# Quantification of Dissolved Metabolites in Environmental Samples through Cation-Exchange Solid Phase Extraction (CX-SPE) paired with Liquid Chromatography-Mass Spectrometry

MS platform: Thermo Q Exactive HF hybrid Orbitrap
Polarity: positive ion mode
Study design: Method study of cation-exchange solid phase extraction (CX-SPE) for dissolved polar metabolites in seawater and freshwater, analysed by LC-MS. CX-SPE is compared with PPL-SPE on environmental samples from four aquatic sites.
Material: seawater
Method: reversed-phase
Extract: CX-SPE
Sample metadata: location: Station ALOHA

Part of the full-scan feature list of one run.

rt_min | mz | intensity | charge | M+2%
0.70 | 201.087 | 2.6e5 | - | -
0.70 | 231.098 | 2.4e5 | - | -
0.70 | 217.082 | 2.4e5 | - | -
0.70 | 136.097 | 2.3e5 | - | -
0.70 | 204.087 | 2.3e5 | - | -
0.70 | 541.084 | 2.2e5 | - | -
0.70 | 177.087 | 2.1e5 | - | -
0.70 | 360.969 | 2.1e5 | - | -
0.70 | 257.037 | 2.1e5 | - | -
0.70 | 294.155 | 2.1e5 | - | -
0.70 | 171.113 | 2.1e5 | - | -
0.70 | 365.105 | 2.0e5 | - | -
0.70 | 282.118 | 2.0e5 | - | -
0.70 | 144.066 | 1.9e5 | - | -
0.70 | 195.076 | 1.8e5 | - | -
0.70 | 236.113 | 1.8e5 | - | -
0.70 | 261.108 | 1.8e5 | - | -
0.70 | 287.968 | 1.8e5 | - | -
0.70 | 221.113 | 1.7e5 | - | -
0.70 | 259.093 | 1.6e5 | - | -
0.70 | 296.134 | 1.6e5 | - | -
0.70 | 220.118 | 1.5e5 | - | -
0.70 | 210.076 | 1.5e5 | - | -
0.70 | 336.197 | 1.4e5 | - | -
0.70 | 95.024 | 1.4e5 | - | -
0.70 | 205.118 | 1.3e5 | - | -
0.70 | 280.139 | 1.3e5 | - | -
0.70 | 247.093 | 1.3e5 | - | -
0.70 | 310.150 | 1.3e5 | - | -
0.70 | 234.097 | 1.3e5 | - | -
0.70 | 238.129 | 1.2e5 | - | -
0.70 | 195.069 | 1.1e5 | - | -
0.70 | 222.097 | 1.1e5 | - | -
0.70 | 252.108 | 1.0e5 | - | -
0.70 | 142.061 | 1.0e5 | - | -
0.70 | 145.061 | 1.0e5 | - | -
0.70 | 310.984 | 1.0e5 | - | -
0.70 | 262.103 | 9.8e4 | - | -
0.70 | 370.184 | 9.5e4 | - | -
0.70 | 149.027 | 9.4e4 | - | -
0.70 | 170.042 | 9.0e4 | - | -
0.70 | 173.056 | 9.0e4 | - | -
0.70 | 151.070 | 8.8e4 | - | -
0.70 | 90.092 | 8.5e4 | - | -
0.70 | 268.139 | 8.3e4 | - | -
0.70 | 218.077 | 8.3e4 | - | -
0.70 | 100.051 | 8.1e4 | - | -
0.71 | 95.019 | 4.2e5 | - | -
0.71 | 456.106 | 4.0e5 | - | -
0.71 | 231.043 | 3.1e5 | - | -
0.71 | 179.012 | 3.0e5 | - | -
0.71 | 236.149 | 2.7e5 | - | -
0.71 | 233.113 | 2.5e5 | - | -
0.71 | 205.082 | 1.9e5 | - | -
0.71 | 447.230 | 1.9e5 | - | -
0.71 | 136.047 | 1.4e5 | - | -
0.71 | 248.113 | 1.3e5 | - | -
0.71 | 222.999 | 1.3e5 | - | -
0.71 | 239.026 | 1.2e5 | - | -
0.71 | 293.134 | 1.1e5 | - | -
0.71 | 264.108 | 9.8e4 | - | -
0.71 | 235.092 | 9.2e4 | - | -
0.71 | 254.009 | 8.3e4 | - | -
0.71 | 289.971 | 7.6e4 | - | -
0.71 | 360.150 | 7.6e4 | - | -
0.71 | 126.104 | 2.5e5 | - | -
0.71 | 374.195 | 2.2e5 | - | -
0.71 | 170.096 | 1.7e5 | - | -
0.71 | 165.058 | 1.5e5 | - | -
0.71 | 439.116 | 1.2e5 | - | -
0.71 | 247.193 | 1.2e5 | - | -
0.71 | 101.079 | 1.0e5 | - | -
0.71 | 204.098 | 9.3e4 | - | -
0.72 | 99.056 | 4.6e5 | - | -
0.72 | 91.055 | 3.5e5 | - | -
0.72 | 176.067 | 2.4e5 | - | -
0.72 | 375.037 | 1.9e5 | - | -
0.72 | 186.022 | 1.6e5 | - | -
0.72 | 168.025 | 1.6e5 | - | -
0.72 | 198.165 | 1.5e5 | - | -
0.72 | 185.006 | 1.4e5 | - | -
0.72 | 125.107 | 1.3e5 | - | -
0.72 | 276.975 | 1.3e5 | - | -
0.72 | 109.102 | 1.2e5 | - | -
0.72 | 262.926 | 8.3e4 | - | -
0.72 | 155.107 | 7.3e4 | - | -
0.72 | 115.087 | 2.3e5 | - | -
0.72 | 178.998 | 1.9e5 | - | -
0.72 | 137.971 | 1.9e5 | - | -
0.72 | 246.007 | 1.7e5 | - | -
0.72 | 182.048 | 1.6e5 | - | -
0.72 | 98.060 | 1.5e5 | - | -
0.72 | 214.017 | 1.3e5 | - | -
0.72 | 201.976 | 1.3e5 | - | -
0.72 | 185.944 | 1.2e5 | - | -
0.72 | 137.988 | 1.1e5 | - | -
0.72 | 108.081 | 8.6e4 | - | -
0.72 | 245.023 | 7.7e4 | - | -
0.73 | 232.027 | 4.0e5 | - | -
0.73 | 98.985 | 3.4e5 | - | -
0.73 | 113.035 | 2.5e5 | - | -
0.73 | 238.085 | 1.7e5 | - | -
0.73 | 144.138 | 1.3e5 | - | -
0.73 | 249.108 | 1.3e5 | - | -
0.73 | 169.122 | 7.9e4 | - | -
0.73 | 181.061 | 7.7e4 | - | -
0.73 | 331.169 | 3.7e5 | - | -
0.73 | 190.107 | 3.5e5 | - | -
0.73 | 174.076 | 2.7e5 | - | -
0.73 | 133.052 | 2.2e5 | - | -
0.73 | 289.158 | 1.3e5 | - | -
0.73 | 152.141 | 1.2e5 | - | -
0.73 | 116.052 | 1.1e5 | - | -
0.73 | 278.123 | 8.2e4 | - | -
0.73 | 223.064 | 8.1e4 | - | -
0.73 | 131.045 | 7.8e4 | - | -
0.74 | 202.014 | 3.7e5 | - | -
0.74 | 472.243 | 3.4e5 | - | -
0.74 | 114.067 | 3.1e5 | - | -
0.74 | 119.961 | 2.6e5 | - | -
0.74 | 217.572 | 2.3e5 | - | -
0.74 | 255.077 | 1.6e5 | - | -
0.74 | 260.055 | 1.4e5 | - | -
0.74 | 158.056 | 1.2e5 | - | -
0.74 | 339.219 | 1.1e5 | - | -
0.74 | 128.057 | 1.1e5 | - | -
0.74 | 260.124 | 8.6e4 | - | -
0.74 | 259.104 | 7.9e4 | - | -
0.74 | 271.038 | 7.8e4 | - | -
0.74 | 241.082 | 7.8e4 | - | -
0.74 | 149.060 | 7.6e4 | - | -
0.74 | 285.119 | 2.2e5 | - | -
0.74 | 356.059 | 1.8e5 | - | -
0.74 | 307.150 | 1.3e5 | - | -
0.74 | 230.114 | 1.3e5 | - | -
0.74 | 289.139 | 1.2e5 | - | -
0.74 | 273.108 | 1.1e5 | - | -
0.74 | 255.021 | 1.1e5 | - | -
0.74 | 153.127 | 1.1e5 | - | -
0.74 | 176.959 | 1.1e5 | - | -
0.74 | 159.055 | 1.0e5 | - | -
0.74 | 190.071 | 1.0e5 | - | -
0.74 | 244.129 | 9.3e4 | - | -
0.74 | 153.091 | 9.1e4 | - | -
0.74 | 157.122 | 8.6e4 | - | -
0.74 | 207.170 | 8.6e4 | - | -
0.74 | 249.054 | 8.4e4 | - | -
0.74 | 229.093 | 7.5e4 | - | -
0.74 | 291.119 | 6.9e4 | - | -
0.75 | 204.123 | 4.3e5 | - | -
0.75 | 143.082 | 4.3e5 | - | -
0.75 | 173.092 | 3.8e5 | - | -
0.75 | 217.118 | 3.5e5 | - | -
0.75 | 157.061 | 2.2e5 | - | -
0.75 | 261.981 | 1.7e5 | - | -
0.75 | 125.096 | 1.4e5 | - | -
0.75 | 232.093 | 1.4e5 | - | -
0.75 | 277.139 | 1.4e5 | - | -
0.75 | 203.009 | 1.4e5 | - | -
0.75 | 181.646 | 1.1e5 | - | -
0.75 | 163.000 | 9.3e4 | - | -
0.75 | 163.039 | 9.1e4 | - | -
0.75 | 246.109 | 8.2e4 | - | -
0.75 | 286.115 | 7.9e4 | - | -
0.75 | 226.053 | 7.9e4 | - | -
0.75 | 140.146 | 7.5e4 | - | -
0.75 | 222.507 | 2.6e5 | - | -
0.75 | 119.083 | 2.4e5 | - | -
0.75 | 110.522 | 2.2e5 | - | -
0.75 | 218.102 | 2.0e5 | - | -
0.75 | 298.091 | 1.9e5 | - | -
0.75 | 160.060 | 1.8e5 | - | -
0.75 | 168.066 | 1.6e5 | - | -
0.75 | 243.098 | 1.6e5 | - | -
0.75 | 259.129 | 1.2e5 | - | -
0.75 | 262.129 | 1.1e5 | - | -
0.75 | 288.119 | 1.0e5 | - | -
0.75 | 273.054 | 9.7e4 | - | -
0.75 | 324.165 | 9.5e4 | - | -
0.75 | 241.179 | 8.1e4 | - | -
0.76 | 187.006 | 4.3e5 | - | -
0.76 | 138.137 | 3.0e5 | - | -
0.76 | 250.129 | 2.2e5 | - | -
0.76 | 133.097 | 2.1e5 | - | -
0.76 | 213.123 | 1.8e5 | - | -
0.76 | 158.081 | 1.7e5 | - | -
0.76 | 258.109 | 1.7e5 | - | -
0.76 | 222.134 | 1.4e5 | - | -
0.76 | 202.082 | 1.2e5 | - | -
0.76 | 199.071 | 1.2e5 | - | -
0.76 | 287.124 | 1.2e5 | - | -
0.76 | 186.076 | 1.1e5 | - | -
0.76 | 270.108 | 1.1e5 | - | -
0.76 | 230.077 | 1.1e5 | - | -
0.76 | 242.113 | 1.0e5 | - | -
0.76 | 137.130 | 9.3e4 | - | -
0.76 | 285.108 | 8.9e4 | - | -
0.76 | 211.071 | 8.4e4 | - | -
0.76 | 99.081 | 7.7e4 | - | -
0.76 | 234.947 | 7.0e4 | - | -
0.76 | 131.082 | 4.2e5 | - | -
0.76 | 264.166 | 2.7e5 | - | -
0.76 | 175.108 | 2.5e5 | - | -
0.76 | 93.138 | 2.1e5 | - | -
0.76 | 187.108 | 1.9e5 | - | -
0.76 | 115.948 | 1.3e5 | - | -
0.76 | 271.104 | 1.2e5 | - | -
0.76 | 199.029 | 1.1e5 | - | -
0.76 | 172.072 | 1.1e5 | - | -
0.76 | 112.040 | 1.1e5 | - | -
0.76 | 171.088 | 1.0e5 | - | -
0.76 | 246.097 | 9.8e4 | - | -
0.76 | 228.098 | 9.6e4 | - | -
0.76 | 227.103 | 9.6e4 | - | -
0.76 | 255.098 | 9.4e4 | - | -
0.76 | 258.153 | 8.9e4 | - | -
0.77 | 222.509 | 2.9e5 | - | -
0.77 | 185.092 | 2.0e5 | - | -
0.77 | 186.018 | 2.0e5 | - | -
0.77 | 239.095 | 2.0e5 | - | -
0.77 | 244.093 | 1.8e5 | - | -
0.77 | 147.047 | 1.7e5 | - | -
0.77 | 200.092 | 1.5e5 | - | -
0.77 | 111.537 | 1.3e5 | - | -
0.77 | 198.076 | 1.3e5 | - | -
0.77 | 231.134 | 1.2e5 | - | -
0.77 | 316.036 | 1.2e5 | - | -
0.77 | 269.169 | 1.1e5 | - | -
0.77 | 213.087 | 1.1e5 | - | -
0.77 | 177.033 | 1.0e5 | - | -
0.77 | 170.081 | 9.7e4 | - | -
0.77 | 320.075 | 9.6e4 | - | -
0.77 | 284.124 | 9.4e4 | - | -
0.77 | 113.071 | 4.2e5 | - | -
0.77 | 119.992 | 3.9e5 | - | -
0.77 | 140.068 | 3.6e5 | - | -
0.77 | 104.107 | 3.1e5 | - | -
0.77 | 165.988 | 2.9e5 | - | -
0.77 | 146.118 | 2.7e5 | - | -
0.77 | 245.113 | 2.6e5 | - | -
0.77 | 147.031 | 2.6e5 | - | -
0.77 | 179.005 | 2.6e5 | - | -
0.77 | 136.018 | 2.3e5 | - | -
0.77 | 246.134 | 2.1e5 | - | -
0.77 | 164.061 | 2.1e5 | - | -
0.77 | 210.019 | 1.7e5 | - | -
0.77 | 109.023 | 1.5e5 | - | -
0.77 | 144.992 | 1.5e5 | - | -
0.77 | 274.038 | 1.5e5 | - | -
0.77 | 152.995 | 1.4e5 | - | -
0.77 | 140.071 | 1.4e5 | - | -
0.77 | 318.059 | 1.3e5 | - | -
0.77 | 156.991 | 1.3e5 | - | -
0.77 | 189.123 | 1.2e5 | - | -
0.77 | 199.108 | 1.2e5 | - | -
0.77 | 163.108 | 1.2e5 | - | -
0.77 | 272.124 | 1.1e5 | - | -
0.77 | 260.113 | 1.0e5 | - | -
0.77 | 219.134 | 1.0e5 | - | -
0.77 | 150.964 | 9.9e4 | - | -
0.77 | 141.983 | 8.9e4 | - | -
0.77 | 286.103 | 8.9e4 | - | -
0.77 | 315.052 | 8.8e4 | - | -
0.77 | 155.993 | 8.8e4 | - | -
0.77 | 125.002 | 8.6e4 | - | -
0.77 | 171.006 | 8.6e4 | - | -
0.77 | 125.071 | 8.5e4 | - | -
0.77 | 175.535 | 8.2e4 | - | -
0.77 | 99.014 | 8.2e4 | - | -
0.77 | 175.017 | 7.1e4 | - | -
0.78 | 148.018 | 4.4e5 | - | -
0.78 | 122.020 | 4.1e5 | - | -
0.78 | 172.956 | 3.8e5 | - | -
0.78 | 135.044 | 2.8e5 | - | -
0.78 | 196.048 | 2.6e5 | - | -
0.78 | 102.536 | 2.6e5 | - | -
0.78 | 110.060 | 2.5e5 | - | -
0.78 | 202.039 | 2.2e5 | - | -
0.78 | 161.012 | 2.1e5 | - | -
0.78 | 111.969 | 2.0e5 | - | -
0.78 | 171.034 | 1.9e5 | - | -
0.78 | 192.123 | 1.9e5 | - | -
0.78 | 215.102 | 1.8e5 | - | -
0.78 | 171.077 | 1.7e5 | - | -
0.78 | 279.040 | 1.7e5 | - | -
0.78 | 172.097 | 1.7e5 | - | -
0.78 | 132.004 | 1.6e5 | - | -
0.78 | 162.007 | 1.5e5 | - | -
0.78 | 274.140 | 1.5e5 | - | -
0.78 | 156.102 | 1.4e5 | - | -
0.78 | 184.540 | 1.4e5 | - | -
0.78 | 142.034 | 1.4e5 | - | -
0.78 | 153.055 | 1.3e5 | - | -
0.78 | 225.087 | 1.2e5 | - | -
0.78 | 192.976 | 1.2e5 | - | -
0.78 | 247.013 | 1.1e5 | - | -
0.78 | 164.067 | 1.0e5 | - | -
0.78 | 243.109 | 9.2e4 | - | -
0.79 | 102.013 | 3.8e5 | - | -
0.79 | 339.069 | 2.9e5 | - | -
0.79 | 100.937 | 2.9e5 | - | -
0.79 | 225.029 | 2.8e5 | - | -
0.79 | 112.051 | 2.5e5 | - | -
0.79 | 165.994 | 2.3e5 | - | -
0.79 | 112.076 | 2.1e5 | - | -
0.79 | 268.146 | 1.9e5 | - | -
0.79 | 115.051 | 1.7e5 | - | -
0.79 | 180.380 | 1.6e5 | - | -
0.79 | 219.029 | 1.3e5 | - | -
0.79 | 186.087 | 1.1e5 | - | -
0.79 | 153.066 | 1.1e5 | - | -
0.79 | 95.061 | 1.1e5 | - | -
0.79 | 230.102 | 7.8e4 | - | -
0.79 | 118.123 | 4.1e5 | - | -
0.79 | 193.989 | 3.6e5 | - | -
0.79 | 185.023 | 2.2e5 | - | -
0.79 | 122.547 | 2.0e5 | - | -
0.79 | 208.039 | 1.8e5 | - | -
0.79 | 193.029 | 1.3e5 | - | -
0.79 | 130.526 | 1.0e5 | - | -
0.79 | 179.023 | 1.0e5 | - | -
0.79 | 126.066 | 8.5e4 | - | -
0.80 | 110.522 | 2.1e5 | - | -
0.80 | 99.014 | 9.4e4 | - | -
0.80 | 100.510 | 8.9e4 | - | -
0.80 | 277.061 | 8.8e4 | - | -
0.80 | 187.003 | 8.8e4 | - | -
0.80 | 194.081 | 8.8e4 | - | -
0.80 | 172.977 | 7.5e4 | - | -
0.80 | 153.033 | 7.3e4 | - | -
0.80 | 197.067 | 7.0e4 | - | -
0.80 | 170.973 | 1.3e5 | - | -
0.80 | 97.515 | 9.7e4 | - | -
0.80 | 171.138 | 8.6e4 | - | -
0.80 | 123.055 | 8.5e4 | - | -
0.80 | 447.347 | 8.0e4 | - | -
0.80 | 225.010 | 6.8e4 | - | -
0.81 | 102.055 | 3.6e5 | - | -
0.81 | 100.040 | 3.2e5 | - | -
0.81 | 245.018 | 1.6e5 | - | -
0.81 | 166.086 | 1.6e5 | - | -
0.81 | 186.112 | 1.3e5 | - | -
0.81 | 257.545 | 1.1e5 | - | -
0.81 | 118.051 | 1.0e5 | - | -
0.81 | 323.059 | 9.9e4 | - | -
0.81 | 336.033 | 9.6e4 | - | -
0.81 | 157.047 | 8.7e4 | - | -
0.81 | 129.041 | 8.0e4 | - | -
0.81 | 256.137 | 6.8e4 | - | -
0.81 | 224.504 | 2.0e5 | - | -
0.81 | 229.118 | 1.4e5 | - | -
0.81 | 406.975 | 1.3e5 | - | -
0.81 | 437.008 | 1.2e5 | - | -
0.81 | 171.084 | 1.2e5 | - | -
0.81 | 409.013 | 1.1e5 | - | -
0.81 | 276.971 | 9.3e4 | - | -
0.81 | 743.051 | 7.4e4 | - | -
0.81 | 217.534 | 7.1e4 | - | -
0.81 | 208.530 | 7.0e4 | - | -
0.82 | 237.533 | 2.1e5 | - | -
0.82 | 223.097 | 1.5e5 | - | -
0.82 | 302.546 | 1.3e5 | - | -
0.82 | 214.016 | 1.1e5 | - | -
0.82 | 391.003 | 9.8e4 | - | -
0.82 | 229.043 | 9.2e4 | - | -
0.82 | 103.087 | 9.0e4 | - | -
0.82 | 442.952 | 8.5e4 | - | -
0.82 | 281.497 | 7.0e4 | - | -
0.82 | 205.010 | 7.0e4 | - | -
0.82 | 117.103 | 7.0e4 | - | -
0.82 | 124.039 | 3.9e5 | - | -
0.82 | 114.972 | 1.4e5 | - | -
0.82 | 372.029 | 1.2e5 | - | -
0.82 | 195.968 | 8.8e4 | - | -
0.82 | 293.999 | 6.8e4 | - | -
0.83 | 148.977 | 2.9e5 | - | -
0.83 | 493.122 | 1.1e5 | - | -
0.83 | 137.988 | 1.2e5 | - | -
0.83 | 156.966 | 8.6e4 | - | -
0.83 | 213.925 | 7.9e4 | - | -
0.84 | 171.993 | 3.8e5 | - | -
0.84 | 260.001 | 1.3e5 | - | -
0.84 | 157.084 | 1.0e5 | - | -
0.84 | 179.064 | 9.8e4 | - | -
0.84 | 473.005 | 8.9e4 | - | -
0.84 | 111.985 | 8.8e4 | - | -
0.84 | 155.994 | 8.0e4 | - | -
0.84 | 354.033 | 8.7e4 | - | -
0.85 | 129.052 | 4.2e5 | - | -
0.85 | 216.095 | 3.8e5 | - | -
0.85 | 202.017 | 1.4e5 | - | -
0.85 | 184.986 | 1.2e5 | - | -
0.85 | 141.055 | 1.0e5 | - | -
0.85 | 104.031 | 9.4e4 | - | -
0.85 | 110.522 | 1.6e5 | - | -
0.85 | 145.105 | 6.8e4 | - | -
0.86 | 130.966 | 2.1e5 | - | -
0.86 | 217.149 | 1.2e5 | - | -
0.86 | 236.985 | 1.0e5 | - | -
0.86 | 234.947 | 8.9e4 | - | -
